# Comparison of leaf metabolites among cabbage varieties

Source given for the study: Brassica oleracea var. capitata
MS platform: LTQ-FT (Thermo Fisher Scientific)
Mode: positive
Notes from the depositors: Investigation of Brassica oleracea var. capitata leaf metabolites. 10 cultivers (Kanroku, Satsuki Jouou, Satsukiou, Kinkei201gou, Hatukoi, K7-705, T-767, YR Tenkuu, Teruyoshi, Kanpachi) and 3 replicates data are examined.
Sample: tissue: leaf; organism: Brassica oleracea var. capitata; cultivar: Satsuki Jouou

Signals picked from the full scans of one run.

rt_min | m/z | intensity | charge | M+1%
50.72 | 309.997 | 2.9e4 | - | -
50.72 | 1093.844 | 1.6e4 | - | -
50.72 | 378.015 | 6.1e3 | - | -
50.75 | 702.536 | 1.2e4 | - | -
50.78 | 380.337 | 1.4e4 | - | -
50.78 | 852.249 | 9.6e3 | - | -
50.78 | 758.497 | 6.2e3 | - | -
50.81 | 1101.633 | 1.4e4 | - | -
50.84 | 930.616 | 1.4e4 | - | -
50.84 | 556.173 | 1.2e4 | - | -
50.84 | 1140.699 | 1.1e4 | - | -
50.84 | 382.038 | 8.2e3 | - | -
50.84 | 1104.707 | 7.7e3 | - | -
50.87 | 724.456 | 1.2e4 | - | -
50.87 | 1319.766 | 7.0e3 | - | -
50.90 | 1019.751 | 2.3e4 | - | -
50.90 | 311.995 | 1.5e4 | - | -
50.90 | 726.480 | 1.1e4 | - | -
50.90 | 726.525 | 6.4e3 | - | -
50.93 | 725.495 | 3.2e4 | - | -
50.93 | 541.281 | 2.2e4 | - | -
50.93 | 1092.841 | 2.2e4 | - | -
50.93 | 1495.748 | 1.6e4 | - | -
50.93 | 726.345 | 1.5e4 | - | -
50.93 | 1101.766 | 1.0e4 | - | -
50.93 | 768.548 | 9.5e3 | - | -
50.93 | 595.471 | 8.9e3 | - | -
50.96 | 1315.740 | 2.5e4 | - | -
50.96 | 1036.777 | 1.6e4 | - | -
50.96 | 773.518 | 6.0e3 | - | -
50.98 | 382.029 | 3.8e4 | - | -
50.98 | 378.018 | 2.0e4 | - | -
50.98 | 1021.768 | 1.6e4 | 1 | 73
50.98 | 597.488 | 1.4e4 | - | -
50.98 | 1038.793 | 1.2e4 | - | -
50.98 | 781.578 | 7.8e3 | - | -
50.98 | 1134.750 | 7.6e3 | - | -
50.98 | 810.340 | 6.8e3 | - | -
50.98 | 609.314 | 6.4e3 | - | -
51.01 | 308.000 | 4.6e4 | - | -
51.01 | 828.657 | 2.4e4 | - | -
51.01 | 608.268 | 1.5e4 | - | -
51.01 | 470.357 | 1.5e4 | - | -
51.01 | 379.046 | 1.5e4 | - | -
51.01 | 1139.696 | 1.3e4 | - | -
51.01 | 1020.753 | 1.2e4 | - | -
51.01 | 810.939 | 1.1e4 | - | -
51.01 | 1102.637 | 9.5e3 | - | -
51.01 | 1488.011 | 8.7e3 | - | -
51.04 | 768.563 | 4.8e4 | 1 | 34
51.04 | 732.483 | 1.4e4 | - | -
51.04 | 1140.570 | 1.2e4 | - | -
51.04 | 704.210 | 8.9e3 | - | -
51.04 | 925.273 | 8.0e3 | - | -
51.07 | 886.557 | 2.2e4 | - | -
51.07 | 818.414 | 1.8e4 | 2 | 89
51.07 | 1065.639 | 1.6e4 | - | -
51.07 | 249.206 | 1.2e4 | - | -
51.10 | 309.997 | 3.5e4 | - | -
51.10 | 359.749 | 1.6e4 | - | -
51.10 | 1120.655 | 8.9e3 | - | -
51.10 | 1126.617 | 7.2e3 | - | -
51.13 | 327.271 | 7.7e3 | - | -
51.13 | 810.455 | 7.7e3 | - | -
51.16 | 469.354 | 2.4e4 | - | -
51.16 | 1039.794 | 1.6e4 | - | -
51.16 | 1101.612 | 1.3e4 | - | -
51.19 | 336.326 | 1.8e4 | - | -
51.19 | 641.271 | 1.3e4 | - | -
51.19 | 998.290 | 1.3e4 | - | -
51.25 | 658.510 | 2.3e4 | - | -
51.25 | 1316.743 | 2.2e4 | 1 | 127
51.28 | 851.253 | 1.3e4 | 1 | 79
51.28 | 657.266 | 1.0e4 | - | -
51.31 | 885.553 | 3.9e4 | - | -
51.31 | 376.021 | 2.4e4 | - | -
51.31 | 1085.693 | 1.4e4 | - | -
51.31 | 1124.796 | 1.1e4 | - | -
51.31 | 1440.025 | 1.1e4 | 1 | 89
51.31 | 1123.824 | 9.8e3 | - | -
51.31 | 235.187 | 8.4e3 | - | -
51.34 | 1133.743 | 2.0e4 | - | -
51.34 | 366.272 | 1.9e4 | - | -
51.34 | 609.270 | 1.4e4 | - | -
51.34 | 810.437 | 1.1e4 | - | -
51.34 | 1118.793 | 9.2e3 | - | -
51.37 | 732.580 | 5.0e4 | - | -
51.37 | 382.029 | 3.9e4 | - | -
51.37 | 1176.696 | 3.2e4 | - | -
51.37 | 1118.764 | 1.4e4 | - | -
51.37 | 1104.703 | 1.0e4 | - | -
51.37 | 1141.589 | 7.4e3 | - | -
51.41 | 1340.838 | 3.2e4 | 1 | 71
51.41 | 1464.120 | 2.6e4 | 1 | 76
51.41 | 754.545 | 2.1e4 | - | -
51.41 | 1177.198 | 1.7e4 | - | -
51.41 | 378.048 | 1.1e4 | - | -
51.41 | 377.049 | 1.1e4 | - | -
51.41 | 628.172 | 6.4e3 | - | -
51.44 | 614.483 | 1.4e4 | - | -
